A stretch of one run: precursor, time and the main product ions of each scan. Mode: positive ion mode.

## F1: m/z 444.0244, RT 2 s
dominant [> 50 %]: 152.055 | minor [4–15 %]: 112.058, 130.091, 135.028, 150.085, 153.056, 180.928, 213.907, 326.810, 366.844

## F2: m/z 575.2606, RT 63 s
dominant [> 50 %]: 216.123, 234.134 | major [15–50 %]: 232.118, 539.245, 575.263 | minor [4–15 %]: 198.110, 217.128, 378.180, 396.185, 557.254

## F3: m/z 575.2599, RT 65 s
dominant [> 50 %]: 216.122, 234.133 | major [15–50 %]: 232.117, 396.185 | minor [4–15 %]: 198.111, 214.105, 217.127, 235.136, 378.176, 557.260

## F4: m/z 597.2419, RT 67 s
dominant [> 50 %]: 597.248 | major [15–50 %]: 122.924, 242.925, 258.901, 435.195, 477.204 | minor [4–15 %]: 174.936, 226.952, 313.137, 315.152

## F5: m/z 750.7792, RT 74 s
dominant [> 50 %]: 122.924, 242.924, 258.897 | major [15–50 %]: 190.911, 260.897, 274.871, 394.874, 462.862 | minor [4–15 %]: 174.938, 326.885

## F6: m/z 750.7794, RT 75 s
dominant [> 50 %]: 242.925, 258.898 | major [15–50 %]: 122.924, 190.911, 260.898, 274.874, 394.875 | minor [4–15 %]: 174.938, 378.899, 462.861

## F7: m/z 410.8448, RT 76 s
dominant [> 50 %]: 122.924, 216.122 | major [15–50 %]: 198.111, 234.134 | minor [4–15 %]: 124.924, 190.911, 206.888, 235.139, 377.192, 395.201

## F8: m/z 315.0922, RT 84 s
dominant [> 50 %]: 98.098, 143.056, 166.087, 167.113, 176.085, 177.089, 197.112, 228.118, 236.100, 272.140

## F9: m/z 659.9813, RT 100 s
dominant [> 50 %]: 189.085, 605.236, 623.243, 641.263 | major [15–50 %]: 190.088, 230.135, 587.229, 606.243, 640.263, 642.257

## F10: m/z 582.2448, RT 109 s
dominant [> 50 %]: 546.231 | major [15–50 %]: 336.153, 338.209, 366.164, 468.193, 528.219, 529.226, 547.232, 564.241, 565.244

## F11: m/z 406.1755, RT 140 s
dominant [> 50 %]: 195.113, 205.097, 225.122, 320.160, 322.139 | major [15–50 %]: 130.051, 195.074, 223.107, 227.138, 253.115

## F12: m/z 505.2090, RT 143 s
dominant [> 50 %]: 205.097, 235.106, 253.117, 421.172 | major [15–50 %]: 138.052, 174.074, 189.089, 233.091, 422.174, 451.182

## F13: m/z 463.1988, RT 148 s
dominant [> 50 %]: 205.098, 253.116, 379.159 | major [15–50 %]: 184.062, 233.089, 235.107, 236.106, 254.118, 380.167, 409.176

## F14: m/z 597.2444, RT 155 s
dominant [> 50 %]: 417.164, 447.173, 477.187, 507.196, 542.254 | major [15–50 %]: 387.165, 401.163, 489.186, 495.201, 513.206

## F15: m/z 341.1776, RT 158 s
dominant [> 50 %]: 244.129 | major [15–50 %]: 130.048, 147.074, 227.100, 245.129, 341.181 | minor [4–15 %]: 110.059, 126.055, 195.076, 226.128

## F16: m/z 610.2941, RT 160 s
dominant [> 50 %]: 556.273 | major [15–50 %]: 225.158, 376.204, 412.231, 448.231, 538.256, 555.265, 557.275, 574.281, 592.299

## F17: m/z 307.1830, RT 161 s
dominant [> 50 %]: 112.050 | major [15–50 %]: 98.096, 157.134, 223.141 | minor [4–15 %]: 113.047, 128.105, 135.081, 145.129, 176.104, 191.080

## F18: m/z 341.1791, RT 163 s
dominant [> 50 %]: 244.129 | major [15–50 %]: 130.048, 147.075, 190.070, 210.073, 245.134, 256.082, 304.101, 322.113 | minor [4–15 %]: 132.066

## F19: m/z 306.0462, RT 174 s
dominant [> 50 %]: 112.050 | minor [4–15 %]: 95.021, 98.985, 110.068, 128.109, 164.108, 178.057, 183.111, 223.145

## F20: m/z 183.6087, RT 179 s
dominant [> 50 %]: 110.069, 156.074 | minor [4–15 %]: 97.078, 111.071, 123.058, 123.077, 125.102, 166.066, 166.092, 175.115

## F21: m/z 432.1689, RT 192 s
dominant [> 50 %]: 189.087 | major [15–50 %]: 173.056 | minor [4–15 %]: 145.061, 181.100, 190.091, 191.096, 199.070, 231.103, 328.144, 396.185

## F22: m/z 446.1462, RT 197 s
dominant [> 50 %]: 152.056 | major [15–50 %]: 176.053, 194.067, 314.108 | minor [4–15 %]: 153.059, 164.057, 218.064, 278.091, 296.099, 315.106

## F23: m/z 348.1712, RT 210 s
dominant [> 50 %]: 173.127 | major [15–50 %]: 159.075, 201.122 | minor [4–15 %]: 101.070, 128.107, 169.036, 174.130, 209.090, 247.122, 267.134

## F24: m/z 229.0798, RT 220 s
dominant [> 50 %]: 141.066 | minor [4–15 %]: 95.053, 120.080, 142.069, 150.068, 151.043, 155.091, 166.948, 186.927, 211.076

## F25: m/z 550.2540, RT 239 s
dominant [> 50 %]: 209.128, 514.236 | major [15–50 %]: 179.118, 207.114, 304.161, 370.203, 436.202, 496.229, 515.250, 532.256

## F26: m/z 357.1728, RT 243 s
dominant [> 50 %]: 187.106 | major [15–50 %]: 143.082, 164.081, 244.130, 357.176 | minor [4–15 %]: 129.101, 155.078, 171.078, 188.110, 348.159

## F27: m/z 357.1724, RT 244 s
dominant [> 50 %]: 187.108 | major [15–50 %]: 155.081, 171.077, 227.104, 244.124 | minor [4–15 %]: 127.089, 143.082, 181.131, 188.112, 245.131

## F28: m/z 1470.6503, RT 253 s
dominant [> 50 %]: 196.961, 294.935, 392.914, 490.890, 588.867 | major [15–50 %]: 686.848, 784.818 | minor [4–15 %]: 492.904, 882.809, 980.782

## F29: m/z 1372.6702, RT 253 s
dominant [> 50 %]: 196.959, 294.938, 392.914, 490.894 | major [15–50 %]: 588.865, 686.845 | minor [4–15 %]: 98.985, 784.828, 882.779, 1078.769

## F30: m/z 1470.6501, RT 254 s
dominant [> 50 %]: 196.961, 294.936, 392.915, 490.891, 588.869 | major [15–50 %]: 686.849, 784.817 | minor [4–15 %]: 394.919, 882.799, 980.783

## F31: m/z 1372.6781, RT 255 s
dominant [> 50 %]: 196.961, 294.937, 392.915, 490.892 | major [15–50 %]: 588.867, 686.849 | minor [4–15 %]: 98.986, 784.819, 882.806, 980.781

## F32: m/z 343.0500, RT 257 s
dominant [> 50 %]: 113.034 | major [15–50 %]: 148.073, 280.117 | minor [4–15 %]: 96.007, 114.039, 136.076, 165.054, 181.092, 308.109, 326.129

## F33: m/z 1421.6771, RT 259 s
dominant [> 50 %]: 196.959, 294.936, 392.915 | major [15–50 %]: 490.888, 588.864, 686.851 | minor [4–15 %]: 343.045, 441.034, 784.819, 980.789

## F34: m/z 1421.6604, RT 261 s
dominant [> 50 %]: 196.961, 294.939, 392.914, 490.891 | major [15–50 %]: 98.984, 441.037, 588.872, 686.842, 784.824, 882.799

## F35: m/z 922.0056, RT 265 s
dominant [> 50 %]: 922.005 | major [15–50 %]: 350.893, 430.866 | minor [4–15 %]: 391.687, 416.853, 432.875, 448.884, 531.251, 577.248, 789.993

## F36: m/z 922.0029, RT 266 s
dominant [> 50 %]: 922.015 | major [15–50 %]: 350.894, 430.862 | minor [4–15 %]: 136.942, 196.962, 332.881, 339.200, 422.657, 528.833, 528.856

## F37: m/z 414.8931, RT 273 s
dominant [> 50 %]: 120.966 | major [15–50 %]: 218.940 | minor [4–15 %]: 147.073, 149.059, 286.137, 318.897, 336.907

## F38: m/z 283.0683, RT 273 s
dominant [> 50 %]: 185.092 | major [15–50 %]: 139.083 | minor [4–15 %]: 130.094, 157.092, 158.105, 167.079, 171.084, 182.993, 186.097, 267.884

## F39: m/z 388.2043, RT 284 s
dominant [> 50 %]: 179.118, 209.128, 304.164 | major [15–50 %]: 207.112, 305.169, 334.177 | minor [4–15 %]: 180.123, 208.112, 238.155, 352.200

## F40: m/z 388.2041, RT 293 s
dominant [> 50 %]: 179.117, 209.128, 238.154, 304.165 | major [15–50 %]: 207.111, 305.167 | minor [4–15 %]: 125.072, 181.131, 334.176, 352.185

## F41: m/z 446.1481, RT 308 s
dominant [> 50 %]: 152.056 | major [15–50 %]: 176.054, 194.065, 314.110 | minor [4–15 %]: 153.055, 198.111, 218.071, 230.066, 296.102, 315.120

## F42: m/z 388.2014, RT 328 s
dominant [> 50 %]: 179.116, 207.112, 209.128, 304.165 | major [15–50 %]: 180.121, 226.151, 334.178 | minor [4–15 %]: 125.068, 205.098, 305.171

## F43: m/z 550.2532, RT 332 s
dominant [> 50 %]: 209.130, 496.229, 514.239 | major [15–50 %]: 179.118, 207.113, 304.165, 336.190, 436.204, 516.245, 532.251

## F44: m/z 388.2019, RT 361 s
dominant [> 50 %]: 209.130, 238.157, 304.163 | major [15–50 %]: 179.119, 181.131, 211.144, 334.173 | minor [4–15 %]: 207.114, 305.167, 306.173

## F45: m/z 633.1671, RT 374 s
dominant [> 50 %]: 136.061, 268.102 | major [15–50 %]: 269.106 | minor [4–15 %]: 137.067, 580.233

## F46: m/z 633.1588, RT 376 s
dominant [> 50 %]: 136.061, 268.104 | minor [4–15 %]: 137.065, 269.108

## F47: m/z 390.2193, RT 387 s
dominant [> 50 %]: 181.134, 209.128, 238.155, 306.182 | major [15–50 %]: 136.061, 179.116, 182.138, 207.112, 211.144, 304.168

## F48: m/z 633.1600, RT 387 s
dominant [> 50 %]: 136.059, 268.104 | minor [4–15 %]: 268.137, 269.108, 399.136, 412.655, 449.460, 483.703, 556.224, 615.583

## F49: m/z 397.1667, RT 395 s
dominant [> 50 %]: 225.087 | major [15–50 %]: 197.089, 243.098 | minor [4–15 %]: 132.064, 136.057, 155.082, 195.113, 227.090, 262.995, 317.071

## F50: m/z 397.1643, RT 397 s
dominant [> 50 %]: 225.086 | major [15–50 %]: 155.081, 197.090, 243.098 | minor [4–15 %]: 132.071, 165.103, 170.084, 195.116, 249.092, 282.175

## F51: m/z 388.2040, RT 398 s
dominant [> 50 %]: 179.118, 209.129, 238.153, 304.164 | major [15–50 %]: 181.132, 207.112, 210.125, 239.158, 306.183, 370.198

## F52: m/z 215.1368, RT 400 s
dominant [> 50 %]: 155.081 | major [15–50 %]: 127.086, 156.084 | minor [4–15 %]: 125.019, 130.047, 138.083, 155.006, 165.088, 166.900

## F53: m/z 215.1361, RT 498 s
dominant [> 50 %]: 125.071 | minor [4–15 %]: 98.068, 100.089, 117.061, 126.070, 130.051, 130.068, 169.097, 173.102, 213.101

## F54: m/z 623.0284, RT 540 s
dominant [> 50 %]: 540.004, 623.030 | major [15–50 %]: 393.970, 455.985, 477.990, 558.015 | minor [4–15 %]: 348.071, 415.970, 475.992, 541.006

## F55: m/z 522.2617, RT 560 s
dominant [> 50 %]: 128.106, 211.140, 227.175, 255.171 | major [15–50 %]: 185.162, 198.112, 212.127, 213.158, 230.134, 247.127

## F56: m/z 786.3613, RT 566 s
dominant [> 50 %]: 213.087, 229.154 | major [15–50 %]: 284.123, 487.181 | minor [4–15 %]: 230.157, 300.191, 488.185, 512.273, 558.219, 559.219

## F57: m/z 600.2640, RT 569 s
dominant [> 50 %]: 197.128, 209.090, 338.134 | major [15–50 %]: 102.056, 181.096, 215.139, 310.140, 339.138, 423.222 | minor [4–15 %]: 150.059

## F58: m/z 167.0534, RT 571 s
dominant [> 50 %]: 133.015, 151.025 | major [15–50 %]: 120.080, 124.059, 125.076, 152.023 | minor [4–15 %]: 111.055, 116.951, 138.993, 150.008

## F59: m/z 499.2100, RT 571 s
dominant [> 50 %]: 173.128, 201.122, 299.100 | major [15–50 %]: 120.079, 130.047, 155.115, 162.096, 186.017, 197.127, 272.158

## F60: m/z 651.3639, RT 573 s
dominant [> 50 %]: 427.255 | major [15–50 %]: 183.147, 211.146, 280.198, 322.175, 330.200, 428.258 | minor [4–15 %]: 152.050, 195.108, 419.219

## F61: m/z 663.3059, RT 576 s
dominant [> 50 %]: 663.312 | minor [4–15 %]: 560.290 | trace [≤ 4 %]: 120.086, 159.073, 183.150, 223.107, 308.152, 561.286, 606.296, 661.271

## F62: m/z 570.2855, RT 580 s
dominant [> 50 %]: 136.061, 263.138, 360.191 | major [15–50 %]: 264.139, 361.197 | minor [4–15 %]: 183.113, 211.107, 227.061, 230.111, 308.157

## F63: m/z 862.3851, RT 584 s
dominant [> 50 %]: 263.138, 326.169 | major [15–50 %]: 169.133, 264.144, 372.153, 443.226, 471.224 | minor [4–15 %]: 197.128, 588.301, 600.268

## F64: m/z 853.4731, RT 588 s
dominant [> 50 %]: 183.149, 385.190, 413.185, 595.329, 623.319 | major [15–50 %]: 211.143, 266.112, 441.307, 510.233, 624.326

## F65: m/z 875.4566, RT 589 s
dominant [> 50 %]: 875.463 | minor [4–15 %]: 136.061, 173.095, 356.138, 468.235, 472.218, 581.293, 666.283, 776.380, 777.396

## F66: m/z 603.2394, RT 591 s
dominant [> 50 %]: 313.113 | major [15–50 %]: 166.046 | minor [4–15 %]: 136.061, 160.094, 211.076, 229.156, 314.115, 330.051, 345.132, 367.130

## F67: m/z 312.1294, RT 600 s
dominant [> 50 %]: 156.080, 295.107 | major [15–50 %]: 129.071, 170.093, 188.069, 194.097, 296.117, 312.134 | minor [4–15 %]: 195.096, 269.131

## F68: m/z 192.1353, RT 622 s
dominant [> 50 %]: 119.049 | major [15–50 %]: 192.136 | minor [4–15 %]: 109.064, 118.062, 135.043, 136.095, 136.970, 154.047, 164.064, 175.109

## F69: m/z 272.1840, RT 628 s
dominant [> 50 %]: 195.140 | major [15–50 %]: 139.078, 149.133, 151.146, 183.040 | minor [4–15 %]: 107.082, 109.101, 123.080, 199.101, 225.095

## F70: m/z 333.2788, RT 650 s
dominant [> 50 %]: 225.041 | major [15–50 %]: 223.064, 224.066, 226.043, 227.039, 299.062 | minor [4–15 %]: 123.115, 188.157, 207.033, 227.020

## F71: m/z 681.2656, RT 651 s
dominant [> 50 %]: 681.272 | major [15–50 %]: 591.282 | minor [4–15 %]: 256.117, 270.239, 315.122, 365.118, 545.271, 592.239, 637.247, 679.474

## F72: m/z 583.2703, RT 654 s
dominant [> 50 %]: 583.274 | minor [4–15 %]: 120.076, 139.082, 150.067, 245.095, 273.122, 295.219, 332.078, 337.143, 537.266

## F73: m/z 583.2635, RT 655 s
dominant [> 50 %]: 583.270 | minor [4–15 %]: 166.089, 242.282, 245.089, 297.117, 304.174, 323.249, 470.109, 515.283, 581.225

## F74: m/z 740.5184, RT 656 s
dominant [> 50 %]: 603.534, 737.506 | major [15–50 %]: 120.967, 164.007, 577.514, 599.498, 697.479, 738.499, 740.524 | minor [4–15 %]: 197.090

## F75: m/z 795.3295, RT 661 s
dominant [> 50 %]: 795.339 | minor [4–15 %]: 187.129, 190.991, 215.089, 423.163, 527.120, 597.721, 659.326, 705.343, 749.343

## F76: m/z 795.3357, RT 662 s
dominant [> 50 %]: 795.341 | major [15–50 %]: 705.349 | minor [4–15 %]: 117.091, 173.083, 227.065, 450.215, 469.207, 608.233, 659.351, 709.956

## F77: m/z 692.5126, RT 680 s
dominant [> 50 %]: 551.505 | major [15–50 %]: 313.269, 549.489, 552.507 | minor [4–15 %]: 95.087, 211.087, 239.232, 300.065, 550.487, 553.498

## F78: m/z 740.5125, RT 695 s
dominant [> 50 %]: 603.533 | major [15–50 %]: 164.009, 265.252, 577.523, 599.502, 697.478, 740.520 | minor [4–15 %]: 120.965, 137.129, 698.480

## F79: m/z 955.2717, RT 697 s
dominant [> 50 %]: 554.009 | major [15–50 %]: 299.255, 593.547, 955.262 | minor [4–15 %]: 147.107, 369.336, 555.016, 556.005, 594.556, 686.079

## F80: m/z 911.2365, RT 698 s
dominant [> 50 %]: 554.004 | minor [4–15 %]: 103.076, 147.101, 308.042, 555.011, 556.005, 604.531, 643.055, 686.092, 909.416

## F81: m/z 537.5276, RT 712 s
dominant [> 50 %]: 282.277 | major [15–50 %]: 281.298, 283.286, 299.308 | minor [4–15 %]: 149.021, 259.105, 285.036, 299.065, 461.275, 485.318

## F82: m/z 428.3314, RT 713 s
dominant [> 50 %]: 95.051, 111.118, 195.112, 209.040, 223.108, 247.086, 254.235, 301.294, 341.147, 367.066

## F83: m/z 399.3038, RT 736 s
dominant [> 50 %]: 399.309 | minor [4–15 %]: 291.169, 336.230 | trace [≤ 4 %]: 121.082, 137.107, 154.869, 178.122, 228.050, 236.133, 279.108

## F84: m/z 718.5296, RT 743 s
dominant [> 50 %]: 577.517 | major [15–50 %]: 578.521 | minor [4–15 %]: 265.251, 579.519

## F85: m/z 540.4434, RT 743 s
dominant [> 50 %]: 282.279 | major [15–50 %]: 283.278 | minor [4–15 %]: 166.060, 281.290, 299.314, 461.278, 463.283, 485.313, 487.304, 503.321

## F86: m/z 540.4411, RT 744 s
dominant [> 50 %]: 282.278 | major [15–50 %]: 283.288, 327.201 | minor [4–15 %]: 133.084, 177.111, 281.297, 283.179, 299.306, 300.308, 461.274

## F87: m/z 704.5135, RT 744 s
dominant [> 50 %]: 563.507 | major [15–50 %]: 223.066, 299.057, 355.068, 356.072, 359.023, 564.506 | minor [4–15 %]: 95.084, 251.239, 285.015

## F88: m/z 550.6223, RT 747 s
dominant [> 50 %]: 550.629 | minor [4–15 %]: 305.140 | trace [≤ 4 %]: 210.183, 211.026, 257.157, 279.090, 283.277, 298.347, 299.349, 506.220

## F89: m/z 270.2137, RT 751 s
dominant [> 50 %]: 225.160 | major [15–50 %]: 140.109, 168.103, 207.147, 225.127, 226.156 | minor [4–15 %]: 140.074, 169.081, 195.133, 201.123

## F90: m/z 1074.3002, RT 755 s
dominant [> 50 %]: 355.070, 371.102 | major [15–50 %]: 299.061, 356.073, 357.072, 359.028, 372.102, 373.100, 429.091 | minor [4–15 %]: 285.012

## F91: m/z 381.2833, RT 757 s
dominant [> 50 %]: 291.168, 336.228, 381.287 | major [15–50 %]: 234.113 | minor [4–15 %]: 222.076, 235.149, 236.125, 279.171, 334.209, 337.228

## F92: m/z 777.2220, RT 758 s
dominant [> 50 %]: 299.064, 355.070, 371.103 | major [15–50 %]: 223.063, 225.043, 285.014, 301.064, 357.066, 359.027, 429.083

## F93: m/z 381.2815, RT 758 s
dominant [> 50 %]: 291.168, 336.228 | major [15–50 %]: 180.096, 225.157, 234.108, 279.166, 292.171, 293.187, 337.228 | minor [4–15 %]: 126.092

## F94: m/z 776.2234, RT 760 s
dominant [> 50 %]: 299.061, 355.071 | major [15–50 %]: 223.063, 285.008, 297.089, 356.067, 357.067, 359.028, 371.102, 429.089

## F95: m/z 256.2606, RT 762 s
dominant [> 50 %]: 256.263 | major [15–50 %]: 212.128 | minor [4–15 %]: 102.090, 125.059, 154.083, 156.101, 177.070, 205.118, 210.109, 254.140

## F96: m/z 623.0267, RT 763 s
dominant [> 50 %]: 540.002, 623.033 | major [15–50 %]: 331.953, 393.974, 455.984, 457.986, 475.992, 477.991, 558.020 | minor [4–15 %]: 413.971

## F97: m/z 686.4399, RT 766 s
dominant [> 50 %]: 686.436 | minor [4–15 %]: 138.059, 185.082, 220.226, 225.074, 313.056, 356.070, 359.023, 370.128, 683.277

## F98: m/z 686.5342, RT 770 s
dominant [> 50 %]: 133.085, 177.109, 299.300, 329.243, 355.068, 359.032 | major [15–50 %]: 297.980, 307.266, 309.170, 682.234

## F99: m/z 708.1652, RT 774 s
dominant [> 50 %]: 355.068, 356.068, 357.069, 358.066, 373.095, 708.170 | major [15–50 %]: 223.065, 299.074, 301.059, 432.084

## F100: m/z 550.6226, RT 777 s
dominant [> 50 %]: 550.630 | minor [4–15 %]: 123.073, 132.102, 169.071, 213.111, 222.990, 241.098, 299.061, 322.172, 390.121

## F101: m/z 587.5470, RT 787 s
dominant [> 50 %]: 587.541 | minor [4–15 %]: 121.103, 169.046, 174.088, 252.129, 254.164, 260.129, 433.128, 451.319, 585.266

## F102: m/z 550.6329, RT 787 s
dominant [> 50 %]: 550.630 | minor [4–15 %]: 197.133, 207.094, 209.003, 229.054, 303.018, 328.196, 355.068, 408.145, 420.166

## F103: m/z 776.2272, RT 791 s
dominant [> 50 %]: 299.063, 355.068 | major [15–50 %]: 223.062, 225.043, 300.071, 356.072, 359.028, 371.095, 372.095, 429.087

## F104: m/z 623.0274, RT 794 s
dominant [> 50 %]: 540.006, 623.033 | major [15–50 %]: 393.968, 415.971, 475.991, 477.990, 558.017 | minor [4–15 %]: 331.953, 413.975, 541.006

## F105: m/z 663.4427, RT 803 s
dominant [> 50 %]: 495.265, 551.328 | major [15–50 %]: 439.194, 496.272, 552.327, 607.392 | minor [4–15 %]: 281.294, 383.153, 608.411, 663.450

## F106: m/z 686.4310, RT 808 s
dominant [> 50 %]: 686.439 | trace [≤ 4 %]: 153.122, 178.053, 182.041, 191.084, 335.307, 356.056, 379.170, 541.087, 609.387

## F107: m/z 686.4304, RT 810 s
dominant [> 50 %]: 686.437 | minor [4–15 %]: 225.040, 239.130, 325.138, 355.283, 356.097, 359.110, 496.302, 553.322, 654.464

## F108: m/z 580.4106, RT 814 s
dominant [> 50 %]: 239.169, 247.989, 282.280, 299.316, 327.180, 380.222, 380.256, 405.199, 562.416, 578.661

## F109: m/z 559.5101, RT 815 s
dominant [> 50 %]: 322.241, 340.251 | major [15–50 %]: 114.055, 132.069, 209.192, 341.254 | minor [4–15 %]: 176.056, 280.238, 290.066, 323.245

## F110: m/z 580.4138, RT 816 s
dominant [> 50 %]: 580.421 | major [15–50 %]: 578.661 | minor [4–15 %]: 115.081, 135.118, 235.171, 299.304, 333.310, 352.217, 380.242, 485.290

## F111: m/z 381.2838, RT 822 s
dominant [> 50 %]: 291.170, 381.281 | major [15–50 %]: 126.092, 225.157, 234.108, 336.229, 337.235 | minor [4–15 %]: 112.076, 180.098, 265.158

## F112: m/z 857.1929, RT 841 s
dominant [> 50 %]: 855.204, 857.200 | major [15–50 %]: 167.055, 360.026 | minor [4–15 %]: 222.016, 357.068, 358.058, 361.025, 362.018, 373.107

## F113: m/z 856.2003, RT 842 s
dominant [> 50 %]: 856.204 | major [15–50 %]: 299.063, 355.070, 357.070, 361.021 | minor [4–15 %]: 224.065, 356.063, 359.028, 373.109, 375.094

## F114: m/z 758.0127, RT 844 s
dominant [> 50 %]: 758.017 | minor [4–15 %]: 117.093, 216.926, 247.987, 420.876, 430.912, 554.972, 691.503, 755.459, 756.476

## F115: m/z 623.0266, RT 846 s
dominant [> 50 %]: 540.004, 623.032 | major [15–50 %]: 158.962, 216.921, 226.951, 227.953, 455.982, 475.989, 477.975, 558.017

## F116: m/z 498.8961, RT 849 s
dominant [> 50 %]: 158.964, 226.951 | major [15–50 %]: 247.990 | minor [4–15 %]: 129.989, 147.000, 159.968, 162.049, 204.072, 222.012, 248.997

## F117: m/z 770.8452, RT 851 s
dominant [> 50 %]: 226.951 | major [15–50 %]: 362.926, 430.913 | minor [4–15 %]: 158.964, 294.936

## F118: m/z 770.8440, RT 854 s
dominant [> 50 %]: 226.951 | major [15–50 %]: 362.928, 430.913 | minor [4–15 %]: 158.964

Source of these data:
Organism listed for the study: Colostethus panamansis
Acquired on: maXis
Setting: ventral skin
Extract: ethyl acetate
Medium: R2A broth
Project: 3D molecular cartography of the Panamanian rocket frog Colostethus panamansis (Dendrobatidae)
